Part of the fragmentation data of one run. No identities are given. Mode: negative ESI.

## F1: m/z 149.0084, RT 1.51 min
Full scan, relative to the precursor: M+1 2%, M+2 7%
vs, >50%: 149.009
m, 5-20%: 93.000	65.013	65.997	74.989
w, <5%: 131.060	91.029	104.117

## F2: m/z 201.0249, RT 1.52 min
vs, >50%: 59.012
m, 5-20%: 201.025	159.014
w, <5%: 157.034

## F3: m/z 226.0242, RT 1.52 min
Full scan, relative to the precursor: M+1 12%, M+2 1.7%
vs, >50%: 226.026
w, <5%: 74.989	209.994	94.997	209.976

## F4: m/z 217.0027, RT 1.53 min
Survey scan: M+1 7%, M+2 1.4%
vs, >50%: 59.012
s, 20-50%: 174.992
m, 5-20%: 217.003
w, <5%: 132.981

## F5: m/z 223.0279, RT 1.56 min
vs, >50%: 223.028
w, <5%: 74.989	149.009	206.996	93.000

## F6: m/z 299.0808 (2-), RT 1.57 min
vs, >50%: 59.012	282.995
s, 20-50%: 301.005	149.009
m, 5-20%: 239.059	150.988	266.963
w, <5%: 265.488	249.785	128.932	139.485	138.953	115.672	62.559	52.317	56.095

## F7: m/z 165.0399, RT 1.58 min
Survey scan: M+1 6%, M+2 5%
vs, >50%: 149.009
m, 5-20%: 165.040	93.000
w, <5%: 74.989	91.021

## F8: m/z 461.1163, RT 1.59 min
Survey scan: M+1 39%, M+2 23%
vs, >50%: 371.066	89.041
s, 20-50%: 281.017
m, 5-20%: 339.004	445.086	355.034	282.994
w, <5%: 128.159	207.212	144.183

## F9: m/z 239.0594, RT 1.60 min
vs, >50%: 223.028
s, 20-50%: 149.008
m, 5-20%: 91.021	239.059
w, <5%: 167.019	74.989	93.000

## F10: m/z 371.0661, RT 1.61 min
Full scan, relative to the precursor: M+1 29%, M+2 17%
vs, >50%: 223.028
s, 20-50%: 149.008	89.042
w, <5%: 226.851	99.073

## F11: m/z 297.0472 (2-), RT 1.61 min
vs, >50%: 297.047	149.009
s, 20-50%: 264.985	299.027	281.016	315.056
m, 5-20%: 76.996	299.591	87.967	77.324	67.602	77.250

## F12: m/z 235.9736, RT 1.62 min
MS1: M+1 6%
vs, >50%: 59.012
w, <5%: 208.950	191.984	202.870	156.177	101.885

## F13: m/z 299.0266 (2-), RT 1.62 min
vs, >50%: 59.012	282.995
s, 20-50%: 149.008
m, 5-20%: 239.060	301.006	299.026
w, <5%: 150.988	167.019	223.029	142.177	142.123	150.189	104.420	77.531	212.635	82.200	160.511	85.206

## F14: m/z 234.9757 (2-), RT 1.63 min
vs, >50%: 59.012
w, <5%: 207.952	220.748	79.412	54.139

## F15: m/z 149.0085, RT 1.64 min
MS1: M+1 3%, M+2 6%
vs, >50%: 149.008
m, 5-20%: 74.989	93.000
w, <5%: 65.013	91.029	65.997	52.069	63.005

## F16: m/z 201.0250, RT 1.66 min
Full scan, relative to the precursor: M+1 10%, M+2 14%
vs, >50%: 59.012
m, 5-20%: 201.025	159.014
w, <5%: 157.035

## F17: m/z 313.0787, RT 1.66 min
vs, >50%: 91.021
m, 5-20%: 93.000	74.989

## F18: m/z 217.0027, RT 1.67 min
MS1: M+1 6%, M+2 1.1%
vs, >50%: 59.012
s, 20-50%: 174.992
m, 5-20%: 217.003
w, <5%: 132.981

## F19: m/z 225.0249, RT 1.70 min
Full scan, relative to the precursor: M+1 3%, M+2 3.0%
vs, >50%: 225.026
m, 5-20%: 208.976
w, <5%: 208.993	74.990	93.000	94.997	220.218	157.903	76.986	53.054	51.924

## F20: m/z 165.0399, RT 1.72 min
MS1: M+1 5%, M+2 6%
vs, >50%: 149.009
m, 5-20%: 165.040	93.000
w, <5%: 74.989	91.021

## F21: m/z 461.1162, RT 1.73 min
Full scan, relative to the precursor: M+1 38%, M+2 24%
vs, >50%: 371.066	89.041
s, 20-50%: 281.016
m, 5-20%: 339.003	445.084	355.039	282.994
w, <5%: 316.070	461.114	264.039

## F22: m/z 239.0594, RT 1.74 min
vs, >50%: 223.028
s, 20-50%: 149.008
m, 5-20%: 239.059	91.021	167.019
w, <5%: 74.989	93.000

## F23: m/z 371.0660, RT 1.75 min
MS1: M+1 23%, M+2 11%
vs, >50%: 223.028
s, 20-50%: 149.008	89.042
m, 5-20%: 361.218	100.110	272.857	59.947

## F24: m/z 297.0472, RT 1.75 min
vs, >50%: 297.047	149.009	264.985
s, 20-50%: 281.016
m, 5-20%: 282.996
w, <5%: 93.000	74.989	223.027	68.051	64.955	88.890

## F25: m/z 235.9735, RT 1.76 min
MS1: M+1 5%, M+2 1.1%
vs, >50%: 59.012
m, 5-20%: 191.984
w, <5%: 89.708	207.504	71.121	104.567	76.407

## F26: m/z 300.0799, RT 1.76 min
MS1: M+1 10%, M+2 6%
vs, >50%: 59.012
s, 20-50%: 283.995
m, 5-20%: 240.060	150.008	60.016	149.008	267.965	219.006	106.047

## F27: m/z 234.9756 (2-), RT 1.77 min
vs, >50%: 59.012
m, 5-20%: 207.953
w, <5%: 137.941	125.145	127.531	256.658	68.475	77.294	53.120

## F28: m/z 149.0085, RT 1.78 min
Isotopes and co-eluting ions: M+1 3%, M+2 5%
vs, >50%: 149.009
m, 5-20%: 93.000	65.013	65.997
w, <5%: 105.044	62.034	67.934	51.050

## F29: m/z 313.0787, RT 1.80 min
vs, >50%: 91.021
m, 5-20%: 93.000	74.989

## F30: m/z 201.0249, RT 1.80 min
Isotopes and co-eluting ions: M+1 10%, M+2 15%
vs, >50%: 59.012
m, 5-20%: 201.025	159.014
w, <5%: 157.035

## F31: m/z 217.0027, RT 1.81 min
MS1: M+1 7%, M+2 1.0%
vs, >50%: 59.012
s, 20-50%: 174.992
m, 5-20%: 217.003
w, <5%: 132.981

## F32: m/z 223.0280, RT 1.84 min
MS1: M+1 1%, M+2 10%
vs, >50%: 223.028
w, <5%: 149.008	74.989	93.000	206.997

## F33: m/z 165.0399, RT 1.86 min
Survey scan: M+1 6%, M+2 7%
vs, >50%: 149.008
m, 5-20%: 165.040	93.000
w, <5%: 91.021	74.989

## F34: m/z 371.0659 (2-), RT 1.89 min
vs, >50%: 223.028
s, 20-50%: 149.009	89.041
m, 5-20%: 339.008
w, <5%: 85.896	243.175	156.264	116.907	64.335

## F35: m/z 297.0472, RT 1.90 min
vs, >50%: 297.047	149.008
s, 20-50%: 264.984	281.016
m, 5-20%: 282.994
w, <5%: 223.029	93.000	74.989	62.886	93.923

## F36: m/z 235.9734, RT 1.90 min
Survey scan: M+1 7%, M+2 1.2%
vs, >50%: 59.012
m, 5-20%: 191.984
w, <5%: 208.951	129.378	141.606	171.743	87.160	95.488	78.192	70.430	71.169	74.636

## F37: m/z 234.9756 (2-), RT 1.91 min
vs, >50%: 59.012
w, <5%: 207.953	249.877	149.658	156.338	118.780	81.043	58.988	51.990	59.309

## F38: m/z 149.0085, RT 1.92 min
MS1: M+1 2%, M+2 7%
vs, >50%: 149.008
m, 5-20%: 131.060	65.997	65.013	93.000	74.989

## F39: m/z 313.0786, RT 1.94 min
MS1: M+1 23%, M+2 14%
vs, >50%: 91.021
s, 20-50%: 223.028
m, 5-20%: 74.989	93.000
w, <5%: 297.048	89.041

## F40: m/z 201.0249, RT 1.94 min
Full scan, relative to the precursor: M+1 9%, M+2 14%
vs, >50%: 59.012
m, 5-20%: 201.025	159.014
w, <5%: 157.035

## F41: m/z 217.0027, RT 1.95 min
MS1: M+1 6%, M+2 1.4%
vs, >50%: 59.012
s, 20-50%: 174.992
m, 5-20%: 217.002

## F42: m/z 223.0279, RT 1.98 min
vs, >50%: 223.028
w, <5%: 74.989	149.009	93.000	206.997

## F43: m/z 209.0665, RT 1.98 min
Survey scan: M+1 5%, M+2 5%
vs, >50%: 149.008
m, 5-20%: 167.019
w, <5%: 74.989	93.000	150.988

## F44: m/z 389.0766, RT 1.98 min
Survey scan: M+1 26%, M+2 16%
vs, >50%: 299.027	282.995
s, 20-50%: 208.976
m, 5-20%: 266.964	301.007
w, <5%: 317.037	373.047

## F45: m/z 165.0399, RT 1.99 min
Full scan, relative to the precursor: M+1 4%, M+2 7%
vs, >50%: 149.008
m, 5-20%: 165.040	74.989
w, <5%: 91.021	93.000

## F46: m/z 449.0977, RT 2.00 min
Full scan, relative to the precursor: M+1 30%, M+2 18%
vs, >50%: 299.027
s, 20-50%: 282.995
m, 5-20%: 342.963	268.943	208.976	358.995	389.076	340.980	301.007	377.002
w, <5%: 266.964	433.010	373.047	89.042	373.351	289.064	103.854	117.093

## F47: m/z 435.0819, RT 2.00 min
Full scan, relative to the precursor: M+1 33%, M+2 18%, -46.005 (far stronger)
vs, >50%: 299.027
s, 20-50%: 282.995
m, 5-20%: 59.012	208.976	389.078	373.048	210.867
w, <5%: 414.777	207.201	81.918	57.063

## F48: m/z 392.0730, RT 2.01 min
vs, >50%: 302.025	285.993
s, 20-50%: 301.024	284.993	300.027	283.995
m, 5-20%: 210.973	209.977	211.974	304.004	269.962	376.043	268.961	208.976	299.026
w, <5%: 220.898	64.947	197.955	58.048

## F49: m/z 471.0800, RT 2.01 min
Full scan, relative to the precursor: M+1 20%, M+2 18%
vs, >50%: 299.026
s, 20-50%: 282.996
m, 5-20%: 327.352	125.066	221.244	62.987	110.082	238.169	174.918

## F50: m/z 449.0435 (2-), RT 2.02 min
vs, >50%: 299.027
s, 20-50%: 282.995	449.043
m, 5-20%: 268.943	342.962	208.975	389.078	358.994	301.005	373.045	377.005
w, <5%: 321.189	107.508	73.251	455.411	424.259	401.216	64.447	64.451	90.102	57.017

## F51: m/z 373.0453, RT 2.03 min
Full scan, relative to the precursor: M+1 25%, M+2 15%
vs, >50%: 91.021	357.014
s, 20-50%: 282.995	225.007
m, 5-20%: 373.041	358.994	208.975	149.009	225.027	93.000	223.029	266.963	89.041	74.989
w, <5%: 301.006	182.820	59.013

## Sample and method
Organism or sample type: Homo sapiens
Instrument: Thermo Scientific Q Exactive Orbitrap
Preparation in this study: 40 µL CSF extracted with cold MeOH:MeCN:H2O (5:3:2), shaken, centrifuged; supernatant analysed by UHPLC-MS on Q Exactive or Exploris 120, positive and negative modes, metabolomics, lipidomics and oxylipin panels.
Run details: clinical group: secondary progressive multiple sclerosis; method: lipidomics negative mode; material: cerebrospinal fluid; time: 1 month after transplantation; treatment: intracerebroventricular transplantation of allogeneic neural stem cells
Dataset: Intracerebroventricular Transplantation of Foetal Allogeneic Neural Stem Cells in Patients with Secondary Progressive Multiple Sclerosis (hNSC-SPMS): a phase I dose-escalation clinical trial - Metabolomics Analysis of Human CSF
